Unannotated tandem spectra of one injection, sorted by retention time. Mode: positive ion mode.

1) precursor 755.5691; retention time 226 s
+++, over 20%: [397.2889, 755.5765, 695.5455, 663.5170, 681.5217, 365.3207, 415.3047]
++, 5 to 20%: [365.1386, 285.1721, 415.2730, 397.2490, 323.2351, 717.5820, 457.2768, 102.1303, 341.2219, 695.5856, 415.3301]

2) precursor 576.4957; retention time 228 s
+++, over 20%: [559.4694, 576.4874, 279.2304]
++, 5 to 20%: [559.3049, 541.4570, 523.4479, 505.4422, 531.2751, 558.4527]
+, up to 5%: [461.3570, 447.3325, 457.2903, 540.4443, 462.3566, 123.1175, 119.0861, 375.3267, 305.2514]

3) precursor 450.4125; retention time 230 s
+++, over 20%: [59.0632, 347.3178, 433.3798, 450.4091]
++, 5 to 20%: [341.0543, 415.3595, 151.0954, 60.0647, 415.2672, 149.0338, 429.1020, 266.9938, 343.0644]
+, up to 5%: [225.0390, 397.3107, 391.2834, 133.0873, 89.0609]

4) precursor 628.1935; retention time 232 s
+++, over 20%: [355.0733, 371.0996, 628.1991, 266.9961, 445.1225, 223.0608]
++, 5 to 20%: [281.0486, 445.1016, 341.0211, 285.0098, 611.1717, 297.0917, 429.0945, 299.0591, 429.0785]
+, up to 5%: [463.3234, 221.0931, 389.1082]

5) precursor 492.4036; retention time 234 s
+++, over 20%: [102.1285, 475.2954, 363.1708]
++, 5 to 20%: [419.2329, 307.1083, 251.0485]
+, up to 5%: [60.0833]

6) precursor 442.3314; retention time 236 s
+++, over 20%: [442.3307]
++, 5 to 20%: [176.0310, 102.1278, 327.2990, 259.8474]
+, up to 5%: [171.9596, 381.9989, 214.9459, 188.8923, 120.0435]

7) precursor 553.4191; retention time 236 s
+++, over 20%: [553.4109, 489.4554, 517.4567]
++, 5 to 20%: [395.2165, 493.2426, 434.3601, 59.0620]
+, up to 5%: [399.2501, 59.0664, 125.0696, 356.0796]

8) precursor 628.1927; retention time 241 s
+++, over 20%: [355.0694, 371.1010, 628.1887, 445.1196, 223.0625, 341.0161]
++, 5 to 20%: [281.0497, 266.9993, 429.0851, 297.0811, 285.0071, 593.1578]
+, up to 5%: [207.0322, 359.0313, 611.1662, 299.0578, 225.0459, 73.0494]

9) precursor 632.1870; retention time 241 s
+++, over 20%: [373.0985, 357.0679, 431.0984, 283.0529, 632.1797, 375.1104, 358.0648, 374.1035, 356.0766, 269.0004, 449.1045, 225.0560, 372.0962, 371.1032, 359.0696]
++, 5 to 20%: [342.0220, 375.0919, 433.0827]

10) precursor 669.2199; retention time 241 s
+++, over 20%: [669.2233]
++, 5 to 20%: [279.0953, 237.1594, 59.0638, 238.1716, 596.3469, 235.1440]
+, up to 5%: [354.9324, 59.0718]

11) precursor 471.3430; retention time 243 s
+++, over 20%: [471.3429, 413.2668, 187.0375]
++, 5 to 20%: [453.3393, 418.3444]
+, up to 5%: [304.9443, 305.0034, 365.0212, 367.0388]

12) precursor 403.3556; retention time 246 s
+++, over 20%: [386.3308, 282.9807, 149.0200, 280.9296, 296.9510, 238.9219, 299.0060, 305.2455, 385.3406, 57.0738]
++, 5 to 20%: [342.9642, 81.0672, 280.9142, 137.0643]

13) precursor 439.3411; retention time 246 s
+++, over 20%: [256.9648, 274.9182, 214.9528, 397.1663]
++, 5 to 20%: [274.9802, 187.9268, 398.2866, 318.9654, 318.9893, 292.9892, 256.8815]

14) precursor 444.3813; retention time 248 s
+++, over 20%: [444.3752]
++, 5 to 20%: [409.4012, 391.3912, 175.9154, 102.1301, 165.0914, 187.1080]
+, up to 5%: [130.9312, 427.3028, 174.9277, 384.1669, 88.1152, 235.9725, 218.9451, 217.9710, 189.0862, 139.1530, 163.0587]

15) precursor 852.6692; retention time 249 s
+++, over 20%: [462.3927, 444.3833, 852.6675]
++, 5 to 20%: [427.3539]
+, up to 5%: [166.0853, 461.3598, 415.3503, 165.0907, 413.2738, 151.0755, 416.3749]

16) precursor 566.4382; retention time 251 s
+++, over 20%: [369.3499, 566.4363]
++, 5 to 20%: [88.1133]
+, up to 5%: [161.1293, 233.2282, 219.1689, 175.1452, 147.1153, 135.1184]

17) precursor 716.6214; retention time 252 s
+++, over 20%: [481.2802, 391.2833, 326.3390, 149.0239, 699.5432]
++, 5 to 20%: [699.3632, 699.4673, 573.4014, 481.3112, 618.4595, 565.2950, 699.5197, 656.3983, 291.2251, 596.4483, 219.1713, 596.4265, 279.1601]

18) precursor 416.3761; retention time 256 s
+++, over 20%: [399.2450, 416.3708, 199.0706, 399.3239]
++, 5 to 20%: [399.3570, 319.2846, 371.2207, 299.1564, 399.2076, 304.0904, 89.0583, 233.1561, 138.9683, 88.1151, 381.2046, 355.9901]
+, up to 5%: [101.0970]

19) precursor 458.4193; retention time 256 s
+++, over 20%: [88.1133, 398.2941, 458.4171, 286.1688]
++, 5 to 20%: [155.0313, 416.3076, 285.1623, 173.0421, 423.3366, 440.3499, 283.2592, 174.0442, 441.3159, 415.2973, 338.2025, 303.1736]
+, up to 5%: [149.1386, 205.9652]

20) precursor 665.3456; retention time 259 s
+++, over 20%: [665.3447, 237.1632]
++, 5 to 20%: [119.0851, 429.1910, 133.0635, 411.1803, 545.2519, 279.1207, 441.1820, 235.1449, 307.1163]
+, up to 5%: [498.9456, 531.2753, 545.2337, 413.1935, 443.1587, 243.1016, 173.1552]

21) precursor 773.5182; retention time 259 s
+++, over 20%: [773.5245]
++, 5 to 20%: [184.0735, 713.4326]
+, up to 5%: [383.3286, 755.5411, 599.4249, 219.1707, 617.4223, 713.3591, 651.3796, 383.3416, 711.4097, 667.2501, 413.2590, 219.1811, 737.3965, 711.3589, 669.3608]

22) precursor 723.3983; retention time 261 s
+++, over 20%: [723.3977]
++, 5 to 20%: [59.0633]
+, up to 5%: [714.5281, 173.1540, 115.1107, 117.0927, 705.4257, 661.2301, 621.3913, 603.5126, 289.2357, 233.1690, 424.3351, 184.0664, 231.1960, 705.4650, 619.2278, 706.3969]

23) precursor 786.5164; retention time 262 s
+++, over 20%: [786.5131]
++, 5 to 20%: [396.2344, 768.5513, 184.0717, 769.4725, 379.2096, 396.2827]
+, up to 5%: [726.4012, 59.0620, 261.1464, 379.1914, 726.3525, 654.5152, 709.1923, 670.5004, 661.1013, 149.1343]

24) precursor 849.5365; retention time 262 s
+++, over 20%: [849.5366, 219.1743]
++, 5 to 20%: [720.3873, 702.3665, 608.2529, 664.3224, 759.4440, 832.4575, 163.1080, 217.1550, 776.4332, 814.5029, 725.3563]
+, up to 5%: [306.1061, 459.2160, 260.1622, 179.1045, 215.1464]

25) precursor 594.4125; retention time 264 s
+++, over 20%: [577.3834, 119.0857, 594.4164]
++, 5 to 20%: [443.3082, 541.4683]
+, up to 5%: [559.4603, 279.2345, 577.4891, 457.3052, 439.2805]

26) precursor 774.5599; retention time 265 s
+++, over 20%: [774.5554, 756.5488, 184.0729]

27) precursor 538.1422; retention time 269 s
+++, over 20%: [223.0636, 281.0511, 207.0318, 299.0632, 538.1383, 521.1198]
++, 5 to 20%: [225.0409, 297.0742, 341.0196, 147.0726, 521.0919, 415.0317, 225.0505]
+, up to 5%: [503.3775, 503.0957, 227.0199, 209.0087]

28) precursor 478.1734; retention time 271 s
+++, over 20%: [88.1131, 371.1026, 281.0513, 355.0669, 297.0796, 267.0064, 268.9763, 223.0639, 299.0655]
++, 5 to 20%: [355.0805, 223.0800, 221.0945, 266.9977, 383.2444, 248.9865, 225.0430, 207.0384]
+, up to 5%: [221.0798]

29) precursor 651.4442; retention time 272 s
+++, over 20%: [651.4424, 416.2506, 219.1761, 198.0883, 261.1111, 184.0732]
++, 5 to 20%: [591.3870, 185.0737, 634.3592, 130.0265]
+, up to 5%: [261.1882, 205.0834, 591.4342, 634.3201, 577.2565, 320.9940]

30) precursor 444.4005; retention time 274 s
+++, over 20%: [444.3985]
++, 5 to 20%: [174.1464, 427.3699, 175.9185, 279.9743, 427.3159, 426.3654, 209.1136, 347.3003, 297.9717, 293.2303]
+, up to 5%: [191.1187, 151.0796, 315.1745, 85.0990, 172.9371, 119.0836, 384.0107]

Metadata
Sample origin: Homo sapiens
Time: visit 1
Clinical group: metabolic syndrome
Material: plasma
Study: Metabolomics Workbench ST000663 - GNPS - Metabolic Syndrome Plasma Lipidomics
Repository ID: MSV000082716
